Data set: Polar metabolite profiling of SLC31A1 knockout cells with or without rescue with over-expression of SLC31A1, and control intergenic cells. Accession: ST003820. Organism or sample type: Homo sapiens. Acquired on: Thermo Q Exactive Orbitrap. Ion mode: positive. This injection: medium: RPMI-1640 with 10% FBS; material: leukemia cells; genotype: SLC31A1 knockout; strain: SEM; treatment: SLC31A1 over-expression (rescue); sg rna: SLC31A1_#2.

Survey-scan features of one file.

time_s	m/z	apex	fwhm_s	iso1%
161	168.123	9.5e6	18	7
164	98.071	9.6e6	6	-
164	157.142	5.7e6	43	-
164	206.139	5.5e6	19	12
169	259.201	1.7e8	45	13
169	156.138	5.8e7	43	-
171	85.076	1.7e7	5	-
171	111.055	6.9e6	14	-
172	103.087	1.1e7	6	-
172	101.071	4.0e6	10	-
177	212.164	7.4e6	75	12
180	83.060	3.4e7	13	5
180	155.081	2.7e7	19	8
180	250.201	1.5e7	21	14
180	301.212	1.3e7	53	18
180	100.076	1.2e7	21	5
180	112.087	9.4e6	19	-
180	203.175	5.1e6	24	12
180	202.180	4.2e6	22	12
182	315.228	6.7e7	73	18
183	123.055	2.5e7	13	6
190	97.040	7.3e6	11	4
191	97.076	8.7e6	16	5
191	141.066	6.2e6	22	7
191	85.076	5.0e6	6	-
191	101.071	4.5e6	6	-
191	136.087	4.2e6	24	-
193	417.021	5.2e6	22	20
203	303.228	1.4e7	41	16
206	85.076	7.5e6	6	-
207	311.074	1.5e7	17	13
209	289.092	3.2e7	19	13
209	127.039	2.4e7	21	7
209	371.218	7.2e6	51	21
212	185.092	1.3e7	19	8
214	127.087	4.6e6	27	8
215	73.076	1.1e7	14	-
215	98.071	7.3e6	8	-
215	101.071	5.1e6	10	-
217	199.080	6.8e6	16	5
